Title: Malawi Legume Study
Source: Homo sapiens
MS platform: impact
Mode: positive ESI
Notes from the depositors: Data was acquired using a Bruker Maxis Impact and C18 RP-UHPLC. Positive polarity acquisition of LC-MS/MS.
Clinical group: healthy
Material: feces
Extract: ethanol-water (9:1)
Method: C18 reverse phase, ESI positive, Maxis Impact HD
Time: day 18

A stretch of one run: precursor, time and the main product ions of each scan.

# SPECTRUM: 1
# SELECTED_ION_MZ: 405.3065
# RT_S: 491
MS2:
163.0423 | 100
181.0514 | 61
164.0460 | 20
182.0567 | 7
145.0291 | 6
403.2006 | 6
277.1760 | 5
147.0186 | 5
359.3022 | 5
165.1151 | 5
336.3006 | 5
181.0898 | 5
237.0934 | 5
347.1646 | 4
80.9511 | 4
99.1171 | 4
145.0128 | 4

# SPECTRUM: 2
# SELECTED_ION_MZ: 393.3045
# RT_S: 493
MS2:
149.0260 | 100
393.3030 | 63
167.0345 | 17
153.0242 | 12
225.0140 | 11
377.3398 | 10
158.9685 | 10
120.9914 | 9
210.1110 | 9
223.0871 | 8
148.9871 | 8
150.0317 | 8
235.1765 | 8
335.2882 | 8
391.2146 | 8
245.0234 | 7
122.0286 | 7
97.0988 | 6
125.1298 | 6
207.1010 | 6
105.0014 | 6
377.1035 | 6

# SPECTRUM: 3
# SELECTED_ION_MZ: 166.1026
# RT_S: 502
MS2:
166.1013 | 100
124.0889 | 70
125.0743 | 12
125.0912 | 11
148.0874 | 6
84.0447 | 4
134.8549 | 3
81.0712 | 3
107.0626 | 3

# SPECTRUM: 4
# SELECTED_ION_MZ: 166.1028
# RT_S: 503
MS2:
124.0888 | 100
166.0995 | 97
125.0880 | 7

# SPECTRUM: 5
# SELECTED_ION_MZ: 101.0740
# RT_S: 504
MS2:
101.0720 | 100
83.0867 | 11

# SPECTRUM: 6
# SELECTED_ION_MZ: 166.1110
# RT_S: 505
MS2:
124.0886 | 100
125.0898 | 9
148.0902 | 8
125.0754 | 5

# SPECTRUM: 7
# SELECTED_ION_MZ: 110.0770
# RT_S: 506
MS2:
106.0170 | 100
97.0117 | 46
88.0020 | 23
96.9899 | 17
98.9609 | 12

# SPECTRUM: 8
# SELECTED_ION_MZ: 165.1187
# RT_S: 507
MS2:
124.0895 | 100
165.1169 | 82
125.0739 | 20
148.0891 | 19
107.0596 | 14
125.0929 | 13
83.0605 | 9
147.0941 | 7
149.1114 | 6
126.0702 | 6
149.0847 | 5

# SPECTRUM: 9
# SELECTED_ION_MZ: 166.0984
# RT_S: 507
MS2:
166.1013 | 100
124.0890 | 62
148.0909 | 9
107.0633 | 5
125.0882 | 4

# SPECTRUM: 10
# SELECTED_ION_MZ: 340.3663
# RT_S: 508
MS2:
340.3642 | 100
338.1181 | 14
167.0744 | 6
338.3545 | 6
88.0736 | 5
198.2315 | 4
184.8877 | 4
241.1647 | 4
121.0461 | 4
149.0789 | 4
151.1157 | 3
215.1338 | 3
100.1110 | 3
173.1686 | 3
173.0625 | 3
185.8858 | 3
228.1528 | 3
284.7493 | 3
321.0210 | 3
329.7055 | 3
242.8620 | 3
170.0757 | 3

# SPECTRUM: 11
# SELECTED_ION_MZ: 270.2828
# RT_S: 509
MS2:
230.1440 | 100
126.0738 | 82
213.0967 | 75
183.0289 | 63
161.0945 | 57
97.0773 | 53
172.0783 | 53
208.0201 | 53
156.0765 | 51
186.0986 | 51
199.0698 | 51
225.1213 | 51
148.0952 | 49
157.0988 | 45
229.1100 | 43
213.1220 | 41
237.1818 | 41
113.1031 | 35
132.0851 | 33

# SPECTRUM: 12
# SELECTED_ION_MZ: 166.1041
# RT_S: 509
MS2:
166.1012 | 100
124.0888 | 63
125.0871 | 10
148.0903 | 8
107.0618 | 6
85.0358 | 4
113.0830 | 4
123.0943 | 4
108.0481 | 3

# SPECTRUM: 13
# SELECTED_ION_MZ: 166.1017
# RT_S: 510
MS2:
124.0869 | 100
166.1001 | 99
125.0725 | 7
125.0917 | 6
148.0885 | 5
151.0166 | 4
107.0125 | 4

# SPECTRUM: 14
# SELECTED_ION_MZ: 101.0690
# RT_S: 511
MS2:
101.0698 | 100
83.0847 | 9
85.0293 | 4

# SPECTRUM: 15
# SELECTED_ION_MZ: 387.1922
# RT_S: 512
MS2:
80.9460 | 100
385.2122 | 67
385.2888 | 43
147.0711 | 40
385.2631 | 40
212.2371 | 38
299.1578 | 33
385.3870 | 33
385.1508 | 32
132.9881 | 29
98.0692 | 28
154.0993 | 28
342.1981 | 28
124.0839 | 26
207.1249 | 26
322.0993 | 26
160.9982 | 24
254.1091 | 24
300.0854 | 24
150.0640 | 23
180.9129 | 23
320.8531 | 21

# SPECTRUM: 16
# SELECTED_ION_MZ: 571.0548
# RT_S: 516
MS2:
571.0609 | 100
117.0927 | 29
186.1190 | 29
284.2982 | 24
553.5375 | 23
244.1656 | 22
569.3245 | 20
534.5337 | 20
383.1707 | 19
427.3232 | 18
569.4567 | 17
267.1736 | 16
175.1298 | 15
457.2953 | 15
87.0429 | 15
226.9496 | 14
271.1729 | 13
312.2520 | 13
237.1582 | 13
488.3052 | 12
86.9458 | 12
273.1870 | 11

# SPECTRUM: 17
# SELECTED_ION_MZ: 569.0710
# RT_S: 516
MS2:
233.1762 | 100
195.9707 | 94
553.5452 | 90
184.8918 | 84
175.1121 | 80
351.9460 | 76
450.7827 | 76
158.9667 | 73
175.1333 | 73
295.9048 | 73
565.6562 | 71
215.1431 | 69
123.0784 | 67
566.5528 | 67
113.1014 | 65
207.1278 | 65
117.0873 | 61
155.0308 | 61
166.0573 | 61
469.1203 | 61
211.1456 | 59
244.1650 | 59

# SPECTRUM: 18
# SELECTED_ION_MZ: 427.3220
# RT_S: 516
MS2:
90.9762 | 100
184.8879 | 92
123.0384 | 67
163.0016 | 59
189.0154 | 46
190.9813 | 43
261.0526 | 43
367.9744 | 43
249.8707 | 41
391.3545 | 41
148.0049 | 40
162.9099 | 40
425.3318 | 40
312.8412 | 38
133.9697 | 36
168.0351 | 36
233.1197 | 36
235.0409 | 36
387.0001 | 36
184.1774 | 35
283.0243 | 33
320.1645 | 33

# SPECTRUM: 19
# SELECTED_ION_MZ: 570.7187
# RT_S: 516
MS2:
570.7227 | 100
247.8330 | 13
427.3170 | 12
244.1696 | 11
284.0293 | 8
117.0869 | 7
284.8216 | 7
527.0229 | 6
294.9331 | 6
337.1003 | 6
424.7286 | 6
330.2334 | 6
569.1904 | 6
285.2451 | 6
152.9657 | 5
186.1267 | 5
193.7673 | 5
421.8356 | 5
306.2494 | 5
270.2904 | 5
273.1814 | 5
99.0403 | 5

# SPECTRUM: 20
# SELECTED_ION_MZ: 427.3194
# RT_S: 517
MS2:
184.8897 | 100
226.9553 | 65
425.3147 | 26
425.2021 | 23
123.0443 | 23
219.1364 | 20
357.0555 | 20
310.8277 | 19
243.0931 | 16
351.1212 | 16
423.9819 | 16
215.9993 | 14
252.8819 | 14
321.1761 | 14
90.9747 | 14
221.1131 | 14
301.0045 | 14
317.2568 | 14
333.2059 | 14
161.1361 | 13
190.9019 | 13
200.8596 | 13

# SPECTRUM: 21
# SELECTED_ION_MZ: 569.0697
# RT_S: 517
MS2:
247.8289 | 100
117.0904 | 76
184.8937 | 64
536.5110 | 45
319.1799 | 44
324.8771 | 40
407.2924 | 39
554.5374 | 35
555.6957 | 34
248.8277 | 33
408.2671 | 33
81.0306 | 32
175.1325 | 32
456.7758 | 32
567.2524 | 32
173.0788 | 31
186.1243 | 31
563.7250 | 31
215.1695 | 28
400.2618 | 28
525.0467 | 28
216.1459 | 27

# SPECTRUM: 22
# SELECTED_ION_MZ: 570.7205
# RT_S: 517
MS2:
570.7208 | 100
117.0894 | 26
186.1233 | 14
244.1633 | 14
427.3184 | 13
300.2879 | 8
553.5517 | 8
568.4445 | 7
568.4059 | 7
561.3668 | 7
336.9271 | 7
184.8885 | 6
284.8179 | 6
468.3209 | 6
567.8615 | 6
239.0412 | 6
201.1230 | 6
273.1779 | 6
348.0103 | 6
549.5239 | 6
568.3476 | 6
233.1735 | 5

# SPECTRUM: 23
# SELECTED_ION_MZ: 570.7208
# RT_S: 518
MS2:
570.7161 | 100
81.0303 | 27
117.0908 | 10
186.1225 | 7
244.1649 | 7
101.0958 | 6
273.1849 | 6
168.0385 | 6
302.2138 | 5
233.1761 | 5
552.5375 | 4
175.1240 | 4
215.1503 | 4
567.3561 | 4
568.5555 | 4
139.1105 | 4
184.8829 | 4
535.4994 | 4
233.0188 | 4
447.7215 | 4
346.7927 | 4
554.5303 | 4

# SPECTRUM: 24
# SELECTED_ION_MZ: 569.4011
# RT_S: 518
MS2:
117.0906 | 100
552.5336 | 78
567.3714 | 69
331.2261 | 53
427.3197 | 52
270.2728 | 51
184.8873 | 49
346.7932 | 49
186.1259 | 43
371.2387 | 42
226.9510 | 40
287.1978 | 39
534.5194 | 39
101.0671 | 37
309.2249 | 35
553.5363 | 35
399.1124 | 34
273.1909 | 32
200.9543 | 31
198.1261 | 30
90.9768 | 29
182.8964 | 29

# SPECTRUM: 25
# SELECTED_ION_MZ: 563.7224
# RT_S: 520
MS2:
561.3198 | 100
184.8882 | 19
310.3117 | 19
299.3034 | 18
560.3810 | 18
427.3126 | 17
99.0838 | 17
206.1259 | 14
346.7873 | 14
84.0791 | 13
505.3422 | 13
337.9734 | 12
521.1770 | 12
384.7743 | 12
560.5444 | 12
561.8428 | 12
186.1188 | 12
195.0972 | 12
100.0811 | 11
310.2771 | 11
226.9704 | 11
428.0457 | 11

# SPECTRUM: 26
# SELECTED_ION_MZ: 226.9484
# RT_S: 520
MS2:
90.9759 | 100
158.9683 | 21
167.1162 | 9
189.1280 | 9
80.9478 | 8
82.9401 | 8
91.9790 | 7
182.8877 | 6
186.0989 | 6
184.9889 | 5
187.1197 | 5

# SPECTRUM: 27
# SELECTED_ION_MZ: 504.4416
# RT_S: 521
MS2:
504.4342 | 100
184.8899 | 33
457.2777 | 17
168.0348 | 10
339.0943 | 9
131.0789 | 9
205.1134 | 9
400.7847 | 9
170.9307 | 8
158.9667 | 8
209.1104 | 8
86.1029 | 8
195.9731 | 8
502.2312 | 8
147.0146 | 7
347.0101 | 7
206.1906 | 7
235.2196 | 6
369.0078 | 6
133.0830 | 6
185.8842 | 6
232.0087 | 6

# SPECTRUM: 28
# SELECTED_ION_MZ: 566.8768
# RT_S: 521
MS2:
282.2786 | 100
215.1450 | 95
117.0884 | 72
157.1216 | 56
273.1833 | 56
81.0282 | 55
186.1244 | 52
468.3414 | 44
429.2786 | 37
158.9637 | 36
175.1351 | 33
184.8904 | 33
270.2746 | 33
215.0040 | 32
372.2527 | 32
114.1393 | 31
449.2752 | 30
285.8294 | 29
216.9338 | 28
311.2159 | 28
371.2512 | 28
354.9408 | 27

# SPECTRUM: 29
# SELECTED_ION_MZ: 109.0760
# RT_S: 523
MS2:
109.0758 | 100
97.0104 | 5

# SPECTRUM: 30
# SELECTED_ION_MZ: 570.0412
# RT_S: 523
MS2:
313.1936 | 100
81.0307 | 90
570.0497 | 81
184.8871 | 71
233.1761 | 67
550.5225 | 64
215.1500 | 61
472.0564 | 54
248.8382 | 50
514.8365 | 50
526.0840 | 47
567.3610 | 47
200.1268 | 46
284.2847 | 46
389.2567 | 46
427.3240 | 46
565.1702 | 46
516.5099 | 44
409.2884 | 43
568.2422 | 43
186.1210 | 42
197.0701 | 42

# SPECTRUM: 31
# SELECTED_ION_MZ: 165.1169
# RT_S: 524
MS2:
124.0858 | 100
165.1143 | 49
148.0875 | 6
107.0603 | 6
125.0700 | 5

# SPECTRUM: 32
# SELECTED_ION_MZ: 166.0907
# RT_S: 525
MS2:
124.0862 | 100
125.0824 | 7
148.0877 | 6

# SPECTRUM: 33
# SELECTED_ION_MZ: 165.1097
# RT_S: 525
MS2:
124.0861 | 100
148.0895 | 24
125.0810 | 11
107.0591 | 7
107.9690 | 5
148.0588 | 4

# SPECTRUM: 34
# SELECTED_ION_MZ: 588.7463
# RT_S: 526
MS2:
186.1242 | 100
117.0909 | 78
81.0285 | 58
315.2106 | 58
586.4855 | 39
585.9149 | 36
107.0814 | 34
104.1046 | 33
393.2208 | 33
520.2661 | 33
558.0244 | 33
158.9609 | 30
215.1542 | 30
346.1915 | 29
176.0434 | 27
224.8878 | 27
330.2028 | 27
585.4041 | 27
535.2767 | 26
104.0051 | 25
168.0385 | 25
561.1529 | 25

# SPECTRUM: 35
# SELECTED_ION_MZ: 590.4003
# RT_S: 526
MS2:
590.4021 | 100
587.5485 | 72
588.5500 | 35
117.0909 | 25
588.8835 | 14
343.1657 | 13
588.3852 | 11
184.8856 | 7
545.3633 | 7
186.1241 | 6
233.1763 | 6
323.2680 | 6
576.7211 | 6
255.1552 | 5
267.1790 | 5
195.1401 | 5
264.2678 | 5
588.4955 | 5
291.2258 | 5
255.0562 | 5
529.4706 | 5
584.9719 | 5

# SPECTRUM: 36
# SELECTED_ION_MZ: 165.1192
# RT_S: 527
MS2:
124.0875 | 100
148.0893 | 18
125.0910 | 13
83.0592 | 7
107.0632 | 7
123.0669 | 5
82.0251 | 4
123.0909 | 4
84.0438 | 4

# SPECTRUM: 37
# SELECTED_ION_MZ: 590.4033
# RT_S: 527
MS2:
590.4003 | 100
587.5479 | 95
588.5530 | 34
117.0910 | 23
588.3900 | 11
247.8307 | 11
343.1599 | 10
186.1240 | 8
244.1666 | 8
267.1822 | 8
588.4537 | 7
310.3135 | 6
456.8388 | 6
371.2484 | 5
588.8859 | 5
587.0883 | 5
587.4671 | 5
170.0382 | 5
563.3691 | 5
81.0293 | 5
215.1202 | 4
571.1811 | 4

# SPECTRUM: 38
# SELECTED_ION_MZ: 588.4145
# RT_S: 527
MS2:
186.1220 | 100
117.0898 | 77
184.8902 | 68
273.1902 | 50
496.8992 | 50
157.1014 | 47
291.2143 | 43
585.4711 | 39
216.9119 | 35
302.7026 | 35
215.1446 | 34
81.0303 | 33
233.1718 | 33
244.1696 | 33
285.9374 | 33
217.0846 | 31
235.1637 | 31
447.2896 | 31
153.1327 | 30
389.2502 | 30
452.7356 | 30
543.5756 | 29

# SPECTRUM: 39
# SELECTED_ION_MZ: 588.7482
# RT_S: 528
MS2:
117.0922 | 100
215.1425 | 87
175.1333 | 74
81.0286 | 55
273.1826 | 46
186.1288 | 44
226.9477 | 38
331.2254 | 37
244.1670 | 36
157.1270 | 33
286.8578 | 28
585.4869 | 27
193.1510 | 25
554.4614 | 24
343.1606 | 24
351.2292 | 24
352.8151 | 24
271.1689 | 22
344.9093 | 22
404.8887 | 22
429.7923 | 22

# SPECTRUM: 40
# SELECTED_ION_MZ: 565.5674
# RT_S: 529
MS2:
565.5617 | 100
310.3125 | 57
282.2791 | 47
563.3724 | 27
309.3255 | 15
311.3131 | 15
327.3358 | 12
281.2945 | 11
226.9509 | 10
299.3046 | 10
184.8891 | 8
283.2932 | 8
352.8002 | 7
562.3127 | 7
563.4998 | 6
243.1169 | 5
427.3232 | 5
253.0994 | 5
431.8722 | 5
526.3350 | 5
562.9965 | 5
261.1541 | 5

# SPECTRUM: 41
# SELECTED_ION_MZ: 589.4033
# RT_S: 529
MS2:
587.5480 | 100
175.1306 | 17
587.4971 | 14
117.0912 | 11
233.1733 | 10
186.1225 | 8
291.2158 | 7
184.8839 | 6
409.2596 | 6
82.9428 | 5
267.1732 | 5
99.0805 | 5
313.2016 | 4
215.1460 | 4
273.1780 | 4
81.0309 | 4
178.8351 | 4
521.4694 | 4

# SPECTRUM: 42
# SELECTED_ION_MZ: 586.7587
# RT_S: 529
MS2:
215.1471 | 100
117.0906 | 84
186.1248 | 83
175.1330 | 77
343.1651 | 56
244.1678 | 52
81.0298 | 49
447.2923 | 46
545.3738 | 45
233.0255 | 35
331.2340 | 33
273.1857 | 32
583.9093 | 30
505.3355 | 29
207.1440 | 27
487.3289 | 26
247.8284 | 25

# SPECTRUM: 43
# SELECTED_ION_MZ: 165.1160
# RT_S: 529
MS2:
124.0862 | 100
165.1127 | 31
148.0880 | 5
125.0884 | 4

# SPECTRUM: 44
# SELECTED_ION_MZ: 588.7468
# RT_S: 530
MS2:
117.0892 | 100
175.1333 | 93
186.1277 | 83
81.0300 | 81
215.1432 | 56
247.8310 | 54
233.1809 | 43
184.8915 | 38
302.7019 | 38
273.1803 | 35
248.8270 | 33
273.6950 | 32
430.2897 | 32
248.1643 | 31
280.2588 | 30
305.8645 | 29
568.5316 | 29
586.5354 | 29
140.0684 | 28

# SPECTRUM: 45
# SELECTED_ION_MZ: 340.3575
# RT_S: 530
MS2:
340.3567 | 100
338.1076 | 23
338.3357 | 12
105.0474 | 11
221.0381 | 11
297.1106 | 11
90.9762 | 10
209.1231 | 9
145.0616 | 9
280.9439 | 9
107.9553 | 8
213.1140 | 8
137.0589 | 8
181.0835 | 8
183.0809 | 8
324.2844 | 8
81.0714 | 7
268.2623 | 7
283.8177 | 7
297.1810 | 7
256.1034 | 7
238.8616 | 6

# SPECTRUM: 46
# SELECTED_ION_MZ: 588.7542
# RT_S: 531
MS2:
186.1226 | 100
81.0302 | 93
175.1311 | 62
273.1867 | 61
215.1478 | 59
117.0895 | 47
244.1649 | 47
267.1781 | 33
157.1046 | 31
247.8252 | 28
233.1752 | 26
302.2130 | 25
302.7039 | 25
273.6939 | 24
387.2313 | 24
443.3124 | 23
389.2441 | 18
553.3627 | 18
409.2676 | 18

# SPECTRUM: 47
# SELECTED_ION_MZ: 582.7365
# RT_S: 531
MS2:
87.0441 | 100
548.5477 | 68
566.5477 | 39
573.4447 | 39
175.1368 | 36
284.2890 | 36
168.0748 | 35
184.8881 | 32
352.1379 | 32
216.9300 | 31
235.9548 | 31
137.0902 | 30
242.8476 | 30
389.2456 | 30
202.7807 | 29
399.2415 | 29
415.2561 | 29
176.1400 | 28
244.1668 | 28
446.8293 | 28
179.1409 | 27
349.2546 | 27

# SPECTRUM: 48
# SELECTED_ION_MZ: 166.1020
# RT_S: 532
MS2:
124.0860 | 100
148.0856 | 14
125.0770 | 12
84.0450 | 8
126.0897 | 8
87.1137 | 5
108.0646 | 4
109.0817 | 4

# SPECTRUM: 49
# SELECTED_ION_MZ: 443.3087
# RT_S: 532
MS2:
441.2502 | 100
107.9659 | 78
441.3186 | 52
104.9904 | 48
139.0725 | 38
211.0435 | 36
192.9095 | 32
101.0703 | 31
155.0157 | 31
87.0427 | 27
233.1766 | 27
280.0706 | 27
384.3784 | 27
200.1395 | 25
327.0001 | 24
376.9502 | 22
403.0905 | 22
80.9466 | 20
148.0039 | 20
165.0145 | 20
220.1107 | 20
233.0727 | 20

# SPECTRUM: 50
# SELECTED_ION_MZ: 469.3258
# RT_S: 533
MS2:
469.3299 | 100
184.8870 | 20
104.9910 | 19
300.8774 | 12
182.8903 | 11
352.8058 | 11
152.0070 | 8
357.9340 | 8
467.3087 | 8
137.0505 | 7
353.7988 | 6
239.1451 | 6
303.2325 | 6
85.1010 | 6
223.0964 | 6
284.8074 | 6
210.1169 | 5
177.0938 | 5
295.8905 | 5
261.1388 | 5
407.2012 | 5
463.8763 | 5

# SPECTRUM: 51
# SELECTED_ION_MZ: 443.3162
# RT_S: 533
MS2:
441.3165 | 100
104.9919 | 59
399.2373 | 48
184.8909 | 47
387.2899 | 47
170.0305 | 44
311.2377 | 44
217.0856 | 41
323.1787 | 41
216.9217 | 39
313.2241 | 39
325.9984 | 37
441.6750 | 37
177.0882 | 36
249.8600 | 34
306.8982 | 34
370.3714 | 34
123.0345 | 33
233.0306 | 33
371.2363 | 33
395.9255 | 33
441.1928 | 33

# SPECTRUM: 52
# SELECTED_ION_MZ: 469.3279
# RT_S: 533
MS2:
469.3271 | 100
104.9902 | 25
421.3491 | 10
237.0750 | 9
215.1663 | 9
301.9327 | 9
233.0022 | 8
399.1797 | 8
284.8274 | 8
330.2861 | 8
413.3488 | 8
422.7451 | 8
195.9722 | 7
467.2316 | 7
466.4079 | 7
184.8673 | 7
80.9439 | 7
234.0186 | 7
87.9740 | 6
115.1103 | 6
409.3117 | 6
435.4297 | 6

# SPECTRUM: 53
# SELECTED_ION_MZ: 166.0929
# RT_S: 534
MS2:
166.0964 | 100
124.0868 | 98
125.0881 | 13
125.0700 | 12
148.0899 | 6
84.0391 | 5
126.0786 | 5
124.0574 | 4

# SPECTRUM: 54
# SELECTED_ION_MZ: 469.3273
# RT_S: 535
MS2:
469.3210 | 100
467.7823 | 41
467.3150 | 24
168.0323 | 19
181.0827 | 19
231.0015 | 18
253.8735 | 18
321.9132 | 18
182.8953 | 16
195.9742 | 16
284.8186 | 16
467.2402 | 15
223.0334 | 15
97.0646 | 14
84.0782 | 13
104.0079 | 13
205.2014 | 13
413.3876 | 13
277.1471 | 13
325.2720 | 13
337.1680 | 13
410.2792 | 13

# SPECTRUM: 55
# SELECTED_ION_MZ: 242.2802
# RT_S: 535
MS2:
242.2839 | 100
184.8892 | 22
128.9450 | 9
175.9528 | 9
184.0911 | 8
113.0872 | 7
159.0868 | 7
213.0963 | 6
132.0489 | 6

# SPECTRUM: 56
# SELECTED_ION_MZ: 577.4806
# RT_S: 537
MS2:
577.4753 | 100
575.3756 | 13
264.2724 | 12
280.2694 | 12
575.4510 | 12
87.0426 | 11
295.2202 | 9
575.4163 | 8
283.2874 | 8
184.8883 | 8
505.3293 | 8
575.3329 | 8
236.2418 | 8
506.3248 | 7
531.3328 | 7
472.7574 | 7
475.2946 | 6
575.5562 | 6
122.0359 | 6
189.0777 | 6
191.0130 | 6
200.1222 | 6

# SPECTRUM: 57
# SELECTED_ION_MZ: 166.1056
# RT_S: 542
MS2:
124.0866 | 100
125.0705 | 13
84.0419 | 7
148.0833 | 7
107.0582 | 6
123.0910 | 6

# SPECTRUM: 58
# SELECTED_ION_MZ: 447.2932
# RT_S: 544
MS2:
445.2417 | 100
447.2901 | 47
445.3171 | 30
444.3414 | 18
211.2036 | 16
177.0553 | 15
399.2428 | 15
285.2503 | 14
91.0392 | 12
195.0658 | 12
399.1989 | 9
226.9607 | 8
313.1872 | 8
156.0724 | 8
215.9943 | 7
170.2028 | 7
97.0979 | 6
159.0651 | 6
173.0825 | 6
326.9160 | 6
400.2151 | 6
341.2032 | 6

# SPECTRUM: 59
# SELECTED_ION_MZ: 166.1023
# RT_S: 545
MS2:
124.0865 | 100
125.0812 | 15
148.0886 | 12
149.0767 | 4
84.0447 | 4

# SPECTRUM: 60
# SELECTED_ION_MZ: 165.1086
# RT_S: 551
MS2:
124.0870 | 100
123.0908 | 19
148.0891 | 18
107.0626 | 14
125.0720 | 12
83.0549 | 7
137.1099 | 6
84.0439 | 5
126.0499 | 4
147.0558 | 4
149.1051 | 4

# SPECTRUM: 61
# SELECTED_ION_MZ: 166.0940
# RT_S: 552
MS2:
166.0976 | 100
124.0869 | 81
125.0816 | 11
148.0876 | 10
84.0462 | 4

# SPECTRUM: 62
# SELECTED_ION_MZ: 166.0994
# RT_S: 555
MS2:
166.0984 | 100
124.0867 | 85
125.0791 | 7
84.0473 | 5
148.0856 | 3

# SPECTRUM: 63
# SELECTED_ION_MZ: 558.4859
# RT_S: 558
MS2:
558.4923 | 100
556.5342 | 93
222.0406 | 58
555.4459 | 50
284.2942 | 48
556.3638 | 45
538.5137 | 41
266.2872 | 40
137.0593 | 34
171.0761 | 32
275.2741 | 32
284.8170 | 32
193.0934 | 31
555.3720 | 31
425.2165 | 30
203.1177 | 29
275.9280 | 28
537.5128 | 27
237.2205 | 26
303.1942 | 26
137.1242 | 24
204.2139 | 24
